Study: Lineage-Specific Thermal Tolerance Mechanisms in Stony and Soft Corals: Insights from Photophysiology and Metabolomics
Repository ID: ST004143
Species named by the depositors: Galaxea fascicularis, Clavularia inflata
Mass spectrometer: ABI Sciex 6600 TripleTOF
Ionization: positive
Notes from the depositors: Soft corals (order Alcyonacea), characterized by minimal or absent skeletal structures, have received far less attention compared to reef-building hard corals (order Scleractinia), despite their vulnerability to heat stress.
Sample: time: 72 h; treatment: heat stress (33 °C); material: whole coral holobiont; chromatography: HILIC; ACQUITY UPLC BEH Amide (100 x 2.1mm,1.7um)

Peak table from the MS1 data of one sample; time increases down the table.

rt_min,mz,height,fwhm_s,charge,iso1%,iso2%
3.87,212.068,3.6e6,5,-,-,-
3.87,256.103,3.3e6,4,1,14,18
3.87,272.080,3.0e6,4,-,-,-
3.87,232.165,1.4e6,4,-,-,-
3.87,98.097,1.2e6,5,-,-,-
3.88,175.110,4.2e6,5,-,-,-
3.88,252.232,3.1e6,10,1,20,-
3.88,337.321,2.9e6,9,1,23,-
3.88,127.063,1.4e6,4,-,-,-
3.88,102.055,1.0e6,9,-,-,-
3.89,100.112,4.8e6,9,-,-,-
3.89,154.053,3.4e6,4,-,-,-
3.89,206.102,3.1e6,5,-,-,-
3.89,237.079,8.1e5,4,-,-,-
3.91,295.122,2.1e6,3,-,-,-
3.91,259.092,8.7e5,9,-,-,-
3.92,99.055,5.5e6,27,-,-,-
3.92,722.461,1.5e6,4,1,48,-
3.92,444.259,1.3e6,3,-,-,-
3.93,172.097,1.3e6,4,-,-,-
3.94,226.144,5.4e6,7,1,11,-
3.94,743.404,1.3e6,6,1,42,-
3.94,638.404,1.2e6,4,-,-,-
3.94,227.066,8.5e5,8,-,-,-
3.94,162.055,8.4e5,25,-,-,-
3.94,176.074,8.2e5,4,-,-,-
3.95,158.118,1.1e7,3,1,9,-
3.95,101.071,2.7e6,31,-,-,-
3.95,512.335,1.6e6,6,-,-,-
3.96,126.078,5.8e6,8,-,-,-
3.96,122.071,5.2e6,26,-,-,-
3.96,124.087,4.3e6,30,-,-,-
3.96,247.174,2.8e6,7,-,-,-
3.96,197.214,1.1e6,5,-,-,-
3.97,290.171,8.7e5,5,-,-,-
3.98,596.357,1.9e6,3,-,-,-
3.99,190.051,3.6e6,3,-,-,-
3.99,387.123,2.9e6,3,-,-,-
3.99,206.025,1.8e6,3,-,-,-
3.99,242.117,1.5e6,4,-,-,-
3.99,436.215,1.3e6,9,1,27,-
3.99,463.328,8.0e5,6,-,-,-
4.00,236.035,1.2e7,4,1,6,9
4.00,614.206,7.0e6,3,-,-,-
4.00,256.133,7.0e6,4,-,-,-
4.00,610.372,2.8e6,3,1,29,-
4.00,298.081,2.4e6,4,-,-,-
4.00,321.097,2.2e6,4,1,16,17
4.00,280.070,1.5e6,5,-,-,-
4.00,355.153,1.5e6,3,-,-,-
4.00,296.048,1.4e6,5,-,-,-
4.00,377.136,1.3e6,3,-,-,-
4.00,328.212,1.2e6,3,-,-,-
4.00,337.074,1.2e6,4,-,-,-
4.00,498.343,9.0e5,7,-,-,-
4.00,314.058,8.5e5,3,-,-,-
4.02,217.130,4.7e6,3,-,-,-
4.02,180.063,2.9e6,6,-,-,-
4.03,150.078,3.4e6,11,-,-,-
4.04,274.140,8.7e5,5,-,-,-
4.05,98.975,1.1e7,11,-,-,-
4.05,176.092,4.2e6,8,1,7,-
4.05,368.364,2.7e6,7,1,21,-
4.06,100.076,2.6e6,13,-,-,-
4.06,380.364,2.0e6,14,-,-,-
4.06,480.332,1.8e6,3,-,-,-
4.06,170.140,1.5e6,3,-,-,-
4.07,126.078,5.1e6,7,-,-,-
4.07,279.134,1.9e6,4,-,-,-
4.07,317.171,1.1e6,3,-,-,-
4.07,192.102,1.1e6,4,-,-,-
4.08,433.270,2.1e6,9,-,-,-
4.08,112.076,1.3e6,7,-,-,-
4.08,237.079,1.3e6,7,-,-,-
4.09,98.975,1.2e7,5,-,-,-
4.09,216.098,3.7e6,9,1,10,-
4.09,249.090,1.5e6,5,-,-,-
4.09,305.105,8.2e5,6,-,-,-
4.10,112.051,4.3e6,12,-,-,-
4.11,298.274,1.4e6,6,-,-,-
4.11,244.093,8.4e5,11,-,-,-
4.13,190.119,3.0e6,3,-,-,-
4.13,227.139,1.3e6,10,-,-,-
4.14,181.097,5.8e6,4,-,-,-
4.14,489.179,2.2e6,5,-,-,-
4.15,168.088,8.3e5,28,-,-,-
4.16,114.066,1.2e6,32,-,-,-
4.16,237.123,8.7e5,3,-,-,-
4.17,110.071,4.3e6,34,1,7,-
4.17,539.206,7.9e5,5,-,-,-
4.18,176.103,1.3e7,3,-,-,-
4.18,98.097,4.4e6,4,-,-,-
4.18,196.094,2.2e6,4,-,-,-
4.20,215.103,3.8e6,7,1,9,-
4.21,98.975,1.2e7,5,-,-,-
4.21,259.202,2.9e6,3,-,-,-
4.21,112.062,2.7e6,81,-,-,-
4.21,307.013,8.8e5,17,-,-,-
4.22,125.082,3.0e6,48,-,-,-
4.22,176.128,2.1e6,4,-,-,-
